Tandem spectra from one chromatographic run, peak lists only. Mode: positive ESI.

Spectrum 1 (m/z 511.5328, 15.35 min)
BEGIN PEAKS
176.958(19)
201.147(22)
234.865(11)
283.078(11)
283.257(24)
300.215(18)
317.147(17)
327.128(35)
335.280(17)
344.928(19)
361.189(11)
386.303(12)
397.304(16)
405.142(36)
406.116(12)
423.213(21)
425.303(11)
449.219(25)
452.178(13)
465.168(23)
466.085(11)
467.230(100)
468.077(24)
476.116(14)
492.276(15)
494.134(14)
495.310(19)
509.194(14)
END PEAKS

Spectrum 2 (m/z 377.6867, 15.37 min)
BEGIN PEAKS
183.103(16)
185.121(6)
195.092(5)
197.168(7)
199.079(9)
211.115(5)
213.137(9)
223.150(6)
227.116(5)
237.099(10)
251.154(42)
252.136(11)
253.139(23)
254.117(5)
265.098(6)
269.206(8)
279.198(5)
283.185(20)
284.192(4)
293.176(100)
294.208(23)
295.195(7)
297.190(13)
307.192(25)
308.168(4)
310.165(4)
321.209(7)
335.223(6)
END PEAKS

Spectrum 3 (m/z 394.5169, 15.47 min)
BEGIN PEAKS
119.121(3)
134.057(100)
135.084(11)
173.094(5)
252.136(5)
281.199(2)
282.217(9)
283.208(2)
308.153(2)
322.254(33)
323.245(46)
324.246(4)
END PEAKS

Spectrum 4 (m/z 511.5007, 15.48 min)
BEGIN PEAKS
164.991(8)
234.209(5)
243.020(12)
256.304(13)
257.022(8)
283.039(26)
284.184(5)
287.022(9)
311.178(7)
327.154(19)
327.358(6)
343.241(12)
361.178(11)
369.053(22)
379.143(11)
405.182(18)
411.366(8)
423.031(10)
432.518(13)
449.240(20)
465.022(6)
467.233(100)
468.106(6)
471.121(12)
493.174(14)
494.272(7)
495.153(11)
499.897(10)
END PEAKS

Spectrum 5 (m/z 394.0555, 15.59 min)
BEGIN PEAKS
134.128(9)
171.097(2)
172.038(2)
199.072(7)
200.074(3)
211.097(6)
212.111(3)
213.134(3)
225.116(3)
227.039(2)
239.077(2)
249.132(2)
251.181(9)
252.122(3)
253.119(5)
265.210(4)
267.138(20)
268.136(100)
269.146(37)
270.169(4)
283.158(3)
291.204(3)
309.160(6)
322.259(2)
323.241(4)
335.247(14)
375.293(4)
376.169(2)
END PEAKS

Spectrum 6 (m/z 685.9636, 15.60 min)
BEGIN PEAKS
302.114(5)
315.116(11)
331.142(3)
332.178(6)
345.052(11)
347.084(7)
349.083(4)
375.051(3)
389.035(28)
393.335(14)
400.334(22)
418.990(6)
423.086(14)
493.142(29)
515.248(21)
515.394(10)
559.303(16)
570.335(15)
573.179(12)
581.209(13)
599.271(37)
600.239(100)
601.147(17)
625.282(8)
643.118(16)
643.397(12)
644.334(12)
END PEAKS

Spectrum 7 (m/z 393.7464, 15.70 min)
BEGIN PEAKS
134.087(21)
135.097(3)
173.079(3)
181.097(2)
185.108(3)
199.132(6)
209.136(3)
211.139(7)
212.129(3)
213.078(4)
225.088(3)
227.138(6)
249.141(3)
251.197(4)
252.115(3)
265.152(5)
267.150(19)
268.128(100)
269.115(33)
270.155(5)
297.221(3)
309.159(6)
322.207(10)
323.208(11)
335.220(18)
336.281(5)
375.208(4)
376.302(4)
END PEAKS

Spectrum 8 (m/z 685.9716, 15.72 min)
BEGIN PEAKS
214.928(5)
259.083(6)
274.083(6)
300.357(3)
302.960(3)
311.303(5)
449.202(7)
467.243(6)
509.222(4)
516.428(4)
543.272(4)
560.716(7)
574.147(4)
581.327(8)
582.459(3)
597.141(8)
599.233(100)
600.184(18)
601.276(12)
625.314(10)
626.210(7)
639.116(4)
643.276(40)
644.166(14)
666.354(7)
667.254(13)
668.280(4)
683.384(6)
END PEAKS

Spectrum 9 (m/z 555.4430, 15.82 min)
BEGIN PEAKS
215.022(7)
273.097(8)
327.113(11)
328.084(8)
331.177(5)
335.046(5)
345.209(7)
353.241(5)
361.174(20)
371.080(7)
371.237(10)
381.334(13)
405.153(8)
406.267(5)
423.237(11)
440.835(5)
449.162(7)
455.491(6)
467.250(17)
493.175(28)
494.147(8)
508.241(7)
511.233(100)
512.173(14)
517.513(6)
519.272(5)
536.218(7)
537.177(15)
END PEAKS

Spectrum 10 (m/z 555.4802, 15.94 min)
BEGIN PEAKS
177.072(11)
212.866(14)
220.147(10)
242.944(13)
272.991(19)
295.116(11)
301.147(16)
333.116(11)
370.178(29)
374.209(10)
392.709(12)
403.116(16)
405.205(14)
406.178(12)
423.110(22)
437.397(12)
465.241(19)
466.990(10)
467.214(12)
493.147(12)
494.128(11)
511.154(100)
511.282(24)
512.222(48)
537.127(22)
538.213(14)
539.180(13)
546.928(11)
END PEAKS

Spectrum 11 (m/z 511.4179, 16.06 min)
BEGIN PEAKS
213.053(20)
217.147(12)
282.932(10)
283.178(50)
305.053(14)
363.178(17)
369.167(11)
380.334(10)
397.740(16)
407.428(15)
410.303(11)
423.241(45)
424.178(11)
425.061(14)
429.116(10)
437.178(10)
449.230(27)
453.335(14)
465.168(15)
465.432(18)
467.212(100)
468.304(30)
469.272(10)
491.444(23)
492.272(14)
493.205(29)
493.404(11)
495.173(53)
END PEAKS

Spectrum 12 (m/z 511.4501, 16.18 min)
BEGIN PEAKS
229.053(11)
256.209(12)
263.024(12)
283.152(62)
327.038(12)
327.267(13)
328.178(11)
361.179(18)
371.147(16)
380.412(11)
397.179(22)
405.238(33)
412.303(12)
423.176(15)
424.245(15)
449.258(38)
450.234(22)
453.301(11)
461.491(13)
464.432(13)
466.305(11)
467.176(100)
467.463(18)
468.252(16)
477.366(13)
492.833(11)
494.710(11)
509.236(22)
END PEAKS

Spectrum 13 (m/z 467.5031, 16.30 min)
BEGIN PEAKS
217.116(19)
239.105(99)
255.139(61)
283.100(68)
284.178(19)
298.116(21)
313.116(22)
317.177(24)
327.082(41)
337.099(37)
361.132(35)
387.147(20)
399.209(19)
404.116(25)
405.126(23)
409.147(18)
421.176(84)
423.072(100)
423.270(39)
424.229(21)
425.196(27)
433.116(32)
433.741(21)
437.290(33)
439.347(25)
449.236(46)
451.264(50)
452.522(20)
END PEAKS

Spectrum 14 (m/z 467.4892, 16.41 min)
BEGIN PEAKS
168.077(15)
196.064(20)
239.079(29)
243.208(14)
261.241(14)
279.116(12)
283.146(53)
286.022(17)
287.267(13)
300.201(33)
335.154(12)
344.178(19)
355.076(14)
368.243(12)
378.139(16)
381.147(21)
406.147(28)
418.366(12)
421.227(43)
422.254(15)
423.132(100)
423.388(13)
431.115(16)
437.179(13)
447.273(11)
451.322(71)
452.397(11)
456.803(12)
END PEAKS

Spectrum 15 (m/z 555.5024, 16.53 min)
BEGIN PEAKS
214.835(12)
216.053(6)
242.961(7)
258.961(7)
273.241(9)
301.147(8)
303.053(6)
308.335(10)
311.147(7)
349.178(9)
371.142(23)
400.491(10)
405.010(10)
406.231(11)
421.191(14)
422.875(5)
423.287(5)
449.222(30)
462.272(9)
467.134(17)
486.348(14)
493.129(35)
511.167(100)
511.387(28)
512.107(33)
519.204(10)
522.241(9)
537.114(24)
END PEAKS

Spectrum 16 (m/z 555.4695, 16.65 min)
BEGIN PEAKS
199.116(7)
213.022(7)
245.022(10)
271.022(8)
287.022(6)
301.057(8)
316.947(11)
334.987(9)
371.128(18)
405.023(9)
419.147(6)
449.122(15)
449.276(9)
450.075(10)
457.397(6)
467.210(17)
469.228(8)
485.459(7)
493.213(24)
496.397(7)
510.289(9)
511.264(100)
512.227(18)
537.189(21)
537.446(8)
538.584(10)
539.372(8)
553.367(10)
END PEAKS

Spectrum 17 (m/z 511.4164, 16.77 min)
BEGIN PEAKS
177.061(10)
188.084(10)
227.022(12)
259.104(13)
283.088(100)
284.334(14)
285.084(13)
301.114(19)
301.326(15)
311.272(12)
312.022(13)
327.152(41)
344.178(14)
361.004(21)
405.172(27)
413.180(10)
419.303(25)
422.491(23)
423.195(16)
424.084(11)
449.251(12)
458.397(14)
467.190(72)
468.103(19)
476.179(11)
493.115(27)
494.460(22)
509.306(11)
END PEAKS

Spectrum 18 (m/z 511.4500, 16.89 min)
BEGIN PEAKS
174.022(12)
239.178(13)
243.136(33)
252.897(11)
256.147(16)
276.991(11)
283.085(68)
284.241(16)
307.094(13)
311.153(11)
327.228(12)
361.179(14)
379.100(12)
405.251(20)
406.334(13)
423.112(11)
423.305(26)
425.302(12)
449.172(27)
449.488(10)
454.091(17)
465.241(20)
467.251(100)
468.305(10)
470.022(13)
492.302(15)
493.155(18)
501.459(19)
END PEAKS

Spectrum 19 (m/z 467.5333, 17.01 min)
BEGIN PEAKS
167.133(20)
228.070(20)
239.081(79)
283.136(38)
284.273(31)
299.712(36)
310.883(34)
319.086(20)
328.333(23)
335.035(20)
336.303(31)
337.170(43)
338.928(27)
339.094(32)
341.139(18)
354.970(38)
361.135(37)
379.237(23)
384.143(22)
405.259(19)
410.415(43)
421.344(55)
422.147(22)
423.170(100)
448.147(18)
448.321(31)
449.328(17)
451.188(42)
END PEAKS

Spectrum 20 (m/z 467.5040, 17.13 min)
BEGIN PEAKS
155.990(23)
161.143(34)
205.126(22)
239.080(100)
266.149(19)
281.123(19)
282.884(32)
299.240(23)
311.035(52)
328.116(24)
332.334(31)
332.867(18)
337.209(20)
339.021(18)
341.162(29)
354.085(31)
356.116(24)
359.272(18)
379.147(22)
383.241(19)
385.264(29)
419.237(54)
423.165(86)
433.272(18)
444.897(35)
449.322(47)
450.275(39)
451.243(33)
END PEAKS

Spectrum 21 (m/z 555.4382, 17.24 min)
BEGIN PEAKS
213.084(22)
257.171(12)
259.178(10)
260.982(18)
272.147(10)
299.225(14)
327.177(21)
331.084(15)
350.209(16)
371.255(15)
385.147(12)
405.230(27)
423.251(15)
449.116(20)
455.317(16)
465.220(24)
467.199(43)
485.665(10)
493.170(77)
497.304(10)
507.294(13)
510.312(25)
511.168(100)
512.155(18)
535.408(24)
536.786(11)
538.229(19)
546.210(16)
END PEAKS

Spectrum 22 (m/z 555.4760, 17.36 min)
BEGIN PEAKS
169.146(7)
206.928(10)
255.178(12)
257.178(13)
283.303(6)
303.108(8)
331.023(7)
361.188(8)
371.334(10)
378.959(6)
406.178(6)
413.053(6)
422.991(8)
441.335(9)
451.180(6)
467.196(25)
493.283(24)
496.305(6)
509.147(6)
509.352(19)
511.204(100)
512.236(17)
521.397(9)
535.460(8)
538.244(8)
539.115(6)
539.428(8)
553.709(12)
END PEAKS

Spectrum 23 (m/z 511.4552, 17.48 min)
BEGIN PEAKS
215.144(7)
257.084(10)
268.053(7)
273.053(11)
281.124(9)
283.122(37)
284.097(17)
287.116(7)
311.991(8)
327.153(17)
343.178(7)
371.159(10)
379.085(7)
405.095(11)
415.929(14)
423.329(9)
425.240(8)
449.080(14)
465.382(12)
466.272(16)
467.207(100)
468.177(30)
468.712(11)
469.167(14)
476.147(14)
493.211(9)
494.259(9)
509.149(9)
END PEAKS

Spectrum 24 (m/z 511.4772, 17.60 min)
BEGIN PEAKS
169.179(11)
243.147(18)
256.125(12)
265.272(9)
283.059(39)
317.166(18)
318.334(10)
324.866(9)
327.166(78)
335.156(34)
361.073(12)
379.238(11)
398.959(12)
405.136(16)
423.227(38)
425.304(8)
430.460(20)
439.209(11)
449.174(10)
450.214(11)
452.303(9)
461.303(9)
467.238(100)
468.017(15)
491.341(21)
492.267(23)
493.066(22)
494.305(10)
END PEAKS

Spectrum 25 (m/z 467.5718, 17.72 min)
BEGIN PEAKS
212.987(18)
239.122(18)
256.185(20)
283.100(16)
299.095(23)
299.296(18)
299.696(32)
300.237(33)
311.088(21)
317.268(30)
321.112(22)
335.174(40)
337.132(46)
339.038(25)
339.262(17)
355.034(46)
356.659(19)
361.169(19)
384.274(19)
390.129(32)
405.186(27)
405.710(23)
412.124(25)
423.216(100)
433.144(37)
440.233(18)
448.168(18)
450.250(19)
END PEAKS

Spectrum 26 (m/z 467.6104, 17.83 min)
BEGIN PEAKS
184.898(17)
198.959(15)
238.933(14)
297.104(15)
300.211(19)
323.174(22)
326.193(21)
327.171(20)
327.679(17)
328.184(23)
335.071(35)
337.108(78)
338.023(14)
339.136(100)
341.169(18)
355.086(17)
391.174(14)
399.354(17)
411.211(17)
412.773(14)
419.257(18)
423.167(50)
425.773(18)
426.230(16)
433.236(28)
433.753(18)
441.287(30)
445.211(40)
END PEAKS

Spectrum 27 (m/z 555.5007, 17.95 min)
BEGIN PEAKS
251.928(23)
294.772(27)
297.241(19)
301.114(17)
320.272(19)
392.085(17)
401.294(25)
405.307(17)
408.059(19)
423.185(73)
449.206(42)
450.365(24)
467.136(40)
470.084(17)
475.178(22)
486.304(33)
491.335(20)
496.178(19)
511.245(100)
512.250(42)
521.471(17)
525.655(25)
531.451(20)
532.871(18)
533.804(31)
536.319(17)
537.259(16)
544.850(21)
END PEAKS

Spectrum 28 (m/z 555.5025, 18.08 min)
BEGIN PEAKS
256.916(40)
331.157(53)
338.960(52)
361.198(36)
380.233(36)
391.772(29)
394.428(27)
395.462(23)
410.709(44)
418.897(26)
423.191(35)
424.397(33)
428.698(27)
449.185(41)
455.230(36)
458.147(25)
461.398(29)
467.194(29)
500.209(27)
511.271(100)
512.175(41)
515.085(30)
523.648(37)
525.115(34)
536.373(33)
544.053(42)
547.491(29)
553.203(29)
END PEAKS

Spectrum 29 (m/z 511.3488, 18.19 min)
BEGIN PEAKS
327.073(25)
327.227(17)
343.114(17)
369.711(17)
405.127(18)
413.025(25)
418.253(62)
420.242(43)
424.269(18)
429.350(21)
430.178(20)
443.178(26)
453.131(16)
461.371(41)
466.103(21)
467.174(100)
469.021(21)
470.084(17)
476.678(33)
488.808(45)
489.232(31)
490.905(20)
491.288(16)
491.873(21)
492.268(17)
500.122(32)
503.772(16)
509.184(62)
END PEAKS

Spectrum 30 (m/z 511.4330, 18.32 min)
BEGIN PEAKS
256.147(18)
315.244(16)
327.099(36)
359.097(22)
368.136(20)
375.210(23)
397.667(23)
405.181(24)
412.969(22)
418.066(21)
466.272(21)
466.935(39)
467.174(100)
467.365(28)
468.128(26)
469.325(18)
476.144(33)
482.587(23)
484.147(18)
491.302(20)
491.701(29)
492.227(36)
493.102(28)
494.134(25)
496.227(18)
501.116(19)
502.741(26)
509.178(17)
END PEAKS

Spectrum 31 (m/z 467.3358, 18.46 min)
BEGIN PEAKS
239.084(22)
262.928(23)
334.720(25)
335.226(36)
339.130(32)
366.939(32)
379.305(41)
402.150(22)
404.172(24)
407.946(30)
411.196(26)
419.185(22)
422.956(23)
423.198(100)
424.661(19)
425.241(52)
425.665(33)
427.016(24)
434.053(36)
442.836(28)
448.969(46)
450.709(22)
451.113(21)
452.303(23)
453.804(20)
457.674(60)
459.183(36)
465.491(54)
END PEAKS

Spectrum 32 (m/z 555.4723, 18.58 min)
BEGIN PEAKS
397.170(14)
405.200(18)
406.084(14)
423.174(16)
455.257(41)
458.151(15)
459.397(10)
467.147(15)
468.244(17)
469.289(15)
483.900(12)
490.147(9)
491.116(16)
491.404(10)
492.393(11)
493.180(27)
494.382(18)
495.151(10)
495.974(10)
510.120(10)
511.243(100)
512.172(27)
513.209(13)
516.350(9)
520.529(11)
525.272(10)
530.692(9)
537.228(9)
END PEAKS

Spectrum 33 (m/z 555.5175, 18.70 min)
BEGIN PEAKS
335.053(9)
361.853(17)
362.125(10)
375.113(11)
381.741(12)
405.159(18)
423.105(20)
449.088(13)
455.189(21)
492.297(10)
492.735(10)
493.199(34)
494.170(11)
496.234(11)
509.153(9)
511.229(100)
512.176(16)
523.336(11)
527.765(17)
529.117(9)
530.666(12)
536.152(21)
537.172(24)
538.585(9)
539.303(18)
540.866(12)
545.397(17)
550.881(10)
END PEAKS

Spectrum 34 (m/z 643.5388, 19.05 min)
BEGIN PEAKS
360.990(10)
405.209(29)
424.025(9)
456.335(18)
493.369(6)
512.303(25)
537.271(5)
542.740(3)
550.802(8)
551.960(21)
554.865(16)
556.270(5)
562.241(100)
566.020(6)
569.961(24)
571.584(16)
581.210(15)
584.209(11)
622.115(11)
627.397(17)
END PEAKS

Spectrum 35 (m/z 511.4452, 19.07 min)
BEGIN PEAKS
379.200(76)
400.959(65)
428.365(40)
433.834(27)
446.491(92)
447.084(38)
448.865(32)
449.154(20)
450.116(47)
452.178(23)
460.242(73)
460.994(34)
473.992(39)
483.692(74)
487.651(47)
488.484(21)
488.871(25)
489.399(71)
490.835(29)
493.003(100)
494.866(27)
497.528(24)
498.022(21)
502.821(46)
503.709(100)
505.614(19)
507.794(35)
508.539(44)
END PEAKS

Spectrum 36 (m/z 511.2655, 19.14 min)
BEGIN PEAKS
205.178(45)
235.084(72)
285.242(41)
305.084(42)
329.173(39)
436.429(25)
459.366(28)
464.711(26)
465.741(66)
466.741(30)
467.065(32)
469.241(41)
474.709(26)
480.311(35)
481.494(32)
486.147(33)
487.991(43)
489.138(66)
489.527(33)
490.531(85)
490.936(26)
493.834(100)
495.225(54)
495.519(37)
501.301(85)
503.147(30)
504.658(95)
508.684(35)
END PEAKS

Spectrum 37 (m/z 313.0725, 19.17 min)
BEGIN PEAKS
109.103(100)
123.107(81)
124.116(31)
125.048(19)
132.053(19)
137.069(71)
145.001(35)
149.022(28)
151.105(35)
159.163(17)
161.034(74)
165.034(31)
194.991(30)
205.149(25)
219.190(44)
221.178(18)
239.198(55)
242.273(33)
251.959(19)
257.101(66)
258.095(35)
275.335(54)
279.178(22)
283.116(27)
284.272(33)
293.121(23)
295.160(43)
296.115(19)
END PEAKS

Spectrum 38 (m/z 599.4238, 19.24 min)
BEGIN PEAKS
189.116(50)
243.147(22)
326.084(53)
345.115(22)
347.085(30)
363.428(61)
409.928(32)
429.803(28)
465.084(29)
493.123(26)
495.241(23)
499.409(37)
511.210(100)
512.243(51)
522.866(39)
526.584(35)
528.584(56)
534.928(23)
537.209(21)
537.928(31)
555.137(70)
555.349(56)
563.962(44)
564.990(30)
577.741(32)
581.194(72)
588.686(23)
596.584(35)
END PEAKS

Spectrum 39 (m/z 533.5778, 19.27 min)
BEGIN PEAKS
177.101(63)
189.039(45)
190.049(32)
195.048(29)
215.947(27)
221.050(40)
222.102(39)
237.130(50)
239.087(60)
251.090(31)
259.031(27)
264.929(21)
283.142(66)
327.090(25)
339.024(80)
365.053(23)
383.101(23)
401.069(48)
402.116(22)
419.491(26)
445.228(100)
485.783(23)
489.197(54)
490.332(21)
513.694(33)
514.056(29)
515.212(38)
517.711(31)
END PEAKS

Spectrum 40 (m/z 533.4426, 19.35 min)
BEGIN PEAKS
170.991(41)
177.117(100)
189.040(35)
195.015(25)
215.036(30)
217.022(19)
219.062(19)
220.987(26)
221.167(25)
231.112(24)
239.151(51)
251.111(47)
283.004(40)
295.110(55)
327.148(71)
339.096(87)
383.161(35)
401.378(29)
445.149(86)
471.040(29)
486.097(22)
489.333(78)
495.834(24)
502.178(20)
512.209(20)
514.998(34)
515.414(43)
516.209(19)
END PEAKS

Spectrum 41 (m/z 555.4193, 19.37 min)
BEGIN PEAKS
242.991(72)
361.059(47)
362.875(60)
397.116(60)
398.804(72)
423.107(55)
466.147(44)
484.503(73)
490.866(66)
493.071(66)
510.709(60)
511.091(65)
512.219(48)
512.556(70)
513.221(57)
515.711(51)
516.459(45)
523.804(85)
524.554(54)
529.053(85)
531.406(50)
533.986(53)
535.334(68)
536.707(68)
538.209(63)
544.928(89)
546.022(100)
552.428(42)
END PEAKS

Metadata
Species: Fungi
Mass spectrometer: amaZon X
Preparation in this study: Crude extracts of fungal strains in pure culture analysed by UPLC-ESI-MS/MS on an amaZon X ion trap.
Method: UPLC-ESI-MS/MS, amaZon X
Material: crude extract of pure fungal culture
Setting: root endosphere isolate
Title: Metabolomics-based chemotaxonomy of root endophytic fungi - UPLC-ESI-MS/MS dataset
